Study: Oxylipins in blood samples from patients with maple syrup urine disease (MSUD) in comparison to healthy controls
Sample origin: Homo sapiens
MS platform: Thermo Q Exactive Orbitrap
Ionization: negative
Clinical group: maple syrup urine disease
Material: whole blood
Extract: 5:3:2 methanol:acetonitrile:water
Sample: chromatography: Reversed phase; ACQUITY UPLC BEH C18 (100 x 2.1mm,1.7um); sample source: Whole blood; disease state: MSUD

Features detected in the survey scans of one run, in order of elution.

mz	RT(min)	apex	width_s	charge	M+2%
197.081	1.91	1.7e5	3	-	-
385.170	1.91	8.8e4	4	-	-
172.097	1.91	6.8e4	4	-	-
548.194	1.91	5.7e4	2	-	-
118.926	1.92	3.1e5	138	-	-
588.224	1.92	1.3e5	9	-	-
308.073	1.92	5.4e4	3	-	-
590.240	1.92	2.4e5	6	1	-
200.129	1.92	6.3e4	1	-	-
114.933	1.93	4.9e5	134	-	-
315.135	1.93	1.8e5	2	-	-
443.077	1.93	1.7e5	2	-	-
457.092	1.93	1.6e5	2	-	-
459.051	1.93	1.3e5	2	-	-
417.084	1.93	1.1e5	2	-	-
486.192	1.93	1.0e5	3	-	-
461.050	1.93	9.0e4	2	-	-
457.104	1.93	7.3e4	1	-	-
550.208	1.93	5.2e5	8	1	-
476.171	1.93	3.6e5	5	1	-
389.136	1.93	3.4e5	2	1	-
476.208	1.93	1.9e5	3	-	-
261.135	1.93	1.3e5	3	-	-
177.066	1.93	1.2e5	3	-	-
144.011	1.93	8.3e4	2	-	-
116.923	1.93	7.1e4	44	-	-
561.224	1.94	4.6e5	2	1	-
201.037	1.94	9.3e4	9	-	-
203.004	1.94	8.5e4	108	-	-
147.956	1.94	6.0e4	15	-	-
208.973	1.94	5.6e4	12	-	-
131.035	1.94	1.9e5	2	-	-
175.097	1.95	3.7e5	2	-	-
202.090	1.95	2.9e5	2	-	-
696.772	1.95	1.7e5	2	2	-
723.503	1.95	1.3e5	1	-	-
604.219	1.95	7.9e4	6	-	-
270.078	1.95	7.0e4	1	-	-
210.077	1.96	5.8e5	2	-	-
532.197	1.96	2.2e5	16	1	-
648.199	1.96	1.7e5	5	1	-
160.039	1.96	1.4e5	2	-	-
276.049	1.96	1.2e5	2	-	-
136.931	1.96	9.5e4	52	-	-
490.223	1.96	8.8e4	3	-	-
223.097	1.96	8.4e4	4	-	-
401.954	1.96	7.4e4	54	-	-
526.185	1.96	6.6e4	3	-	-
485.167	1.96	6.4e4	1	-	-
216.853	1.96	5.6e4	5	-	-
160.961	1.96	5.5e4	85	-	-
312.026	1.96	5.4e4	1	-	-
546.213	1.97	3.2e5	9	-	-
517.206	1.97	3.1e5	8	-	-
160.935	1.97	2.9e5	33	-	-
160.975	1.97	1.6e5	56	-	-
538.185	1.97	1.6e5	7	1	-
385.665	1.97	1.0e5	2	-	-
260.045	1.97	9.1e4	14	-	-
154.897	1.97	8.4e4	14	-	-
165.836	1.97	8.0e4	13	-	-
772.338	1.97	7.5e4	2	-	-
113.059	1.97	5.9e4	58	-	-
174.887	1.97	5.8e4	108	-	-
231.125	1.97	1.1e5	36	-	-
435.141	1.97	8.8e4	2	-	-
491.123	1.97	8.1e4	1	-	-
560.182	1.97	5.6e4	2	-	-
500.170	1.98	6.7e4	2	-	-
135.029	1.98	5.5e4	6	-	-
690.803	1.99	1.7e5	1	-	-
564.224	1.99	1.5e5	12	-	-
456.179	1.99	1.1e5	3	-	-
198.074	1.99	1.0e5	16	-	-
547.216	1.99	9.0e4	10	-	-
278.107	1.99	7.3e4	11	-	-
244.068	1.99	5.5e4	7	-	-
216.106	1.99	2.5e5	2	-	-
404.150	1.99	2.0e5	2	-	-
172.116	1.99	1.8e5	2	-	-
787.266	1.99	1.3e5	4	-	-
769.252	1.99	7.9e4	2	-	-
317.114	2.00	5.0e5	4	1	-
273.125	2.00	3.5e5	2	-	-
255.114	2.00	1.9e5	2	-	-
393.129	2.00	1.3e5	3	2	-
632.205	2.00	1.1e5	2	-	-
163.839	2.00	9.9e4	13	-	-
159.938	2.00	8.0e4	31	-	-
199.006	2.00	6.1e4	3	-	-
521.169	2.00	2.6e5	2	1	-
161.045	2.00	2.0e5	52	-	-
177.040	2.00	1.0e5	99	-	-
152.034	2.02	3.3e5	2	-	-
228.088	2.02	1.2e5	2	-	-
194.045	2.02	3.4e5	2	1	-
245.139	2.02	7.3e4	4	-	-
204.066	2.03	9.8e4	2	-	-
448.176	2.03	9.3e4	3	-	-
225.060	2.03	7.0e4	16	-	-
169.050	2.03	5.7e4	5	-	-
151.039	2.03	1.9e5	7	-	-
618.188	2.03	1.3e5	3	1	-
728.251	2.03	8.3e4	1	-	-
418.165	2.03	6.0e4	5	-	-
180.066	2.03	5.6e4	3	-	-
446.197	2.03	5.5e4	4	-	-
450.192	2.04	4.8e5	6	1	-
628.728	2.04	1.1e5	2	2	-
568.234	2.04	7.0e4	3	-	-
141.055	2.04	5.7e4	26	-	-
586.244	2.04	5.5e4	4	-	-
306.060	2.04	1.8e5	2	-	-
486.192	2.04	1.3e5	4	-	-
245.096	2.04	1.1e5	2	-	-
194.082	2.04	5.6e4	3	-	-
217.017	2.06	2.1e5	4	-	-
114.055	2.06	9.8e4	26	-	-
202.108	2.06	5.5e4	12	-	-
298.138	2.06	5.4e4	1	-	-
482.158	2.07	5.9e5	4	-	-
710.350	2.07	2.6e5	2	-	-
462.172	2.07	2.0e5	4	-	-
544.129	2.07	8.8e4	4	-	-
466.185	2.07	7.8e4	2	-	-
457.185	2.07	7.1e4	4	-	-
571.265	2.07	2.6e5	2	2	-
116.931	2.07	7.0e4	15	-	-
476.209	2.08	2.6e5	2	-	-
485.208	2.08	2.3e5	2	-	-
141.091	2.08	1.9e5	3	-	-
125.096	2.08	1.6e5	3	-	-
326.016	2.08	1.4e5	2	-	-
116.924	2.08	7.2e4	17	-	-
514.186	2.08	3.7e5	3	1	-
530.148	2.08	2.8e5	2	-	-
328.059	2.08	2.7e5	13	-	-
516.134	2.08	2.4e5	2	-	-
209.079	2.08	2.3e5	2	-	-
444.181	2.08	2.3e5	5	1	-
164.071	2.08	2.0e5	21	-	-
787.266	2.08	2.0e5	3	1	-
522.151	2.08	1.7e5	2	-	-
532.106	2.08	1.6e5	2	1	-
272.089	2.08	1.5e5	6	-	-
678.209	2.08	1.4e5	3	-	-
488.101	2.08	1.3e5	2	-	-
785.250	2.08	1.3e5	7	1	-
393.129	2.08	1.1e5	3	-	-
489.099	2.08	1.1e5	2	-	-
490.140	2.08	1.0e5	2	-	-
552.130	2.08	9.6e4	2	-	-
470.137	2.08	9.3e4	2	-	-
370.126	2.08	8.9e4	1	-	-
520.197	2.08	7.6e4	12	-	-
359.990	2.08	7.2e4	76	-	-
492.238	2.08	7.2e4	4	-	-
135.030	2.08	5.9e4	7	-	-
385.851	2.08	5.5e4	71	-	-
197.081	2.08	5.4e4	14	-	-
441.181	2.09	2.4e5	2	-	-
500.156	2.09	1.3e5	2	-	-
315.099	2.09	7.1e4	3	-	-
401.126	2.09	6.1e4	2	-	-
165.018	2.09	5.5e4	32	-	-
134.893	2.10	2.8e5	37	-	-
456.181	2.10	2.8e5	5	-	-
135.049	2.10	2.0e5	100	-	-
497.135	2.10	1.1e5	2	-	-
550.146	2.10	5.8e4	3	-	-
216.853	2.10	5.5e4	17	-	-
317.114	2.10	3.3e5	2	-	-
430.166	2.10	2.3e5	2	-	-
419.146	2.10	2.3e5	2	-	-
273.125	2.10	2.2e5	2	-	-
255.114	2.10	1.4e5	2	-	-
483.162	2.10	1.3e5	4	-	-
558.143	2.10	1.2e5	6	-	-
478.164	2.10	7.2e4	3	-	-
633.193	2.10	7.2e4	6	-	-
384.122	2.10	6.9e4	2	-	-
146.024	2.10	5.5e4	17	-	-
528.202	2.11	3.3e5	5	1	-
175.097	2.11	3.2e5	3	-	-
769.252	2.11	2.2e5	3	1	-
329.115	2.11	2.1e5	2	-	-
162.055	2.11	1.2e5	2	-	-
513.166	2.11	1.1e5	2	-	-
135.044	2.11	9.1e4	99	-	-
473.208	2.11	9.1e4	2	-	-
604.216	2.11	6.4e4	5	-	-
524.299	2.11	6.4e4	27	-	-
489.211	2.11	6.1e4	1	-	-
505.207	2.11	5.7e4	5	-	-
217.108	2.11	3.6e5	6	1	-
137.023	2.11	3.2e5	5	-	-
245.139	2.11	2.7e5	4	-	-
716.319	2.11	2.5e5	2	2	-
225.069	2.11	1.9e5	6	-	-
570.212	2.11	1.1e5	7	-	-
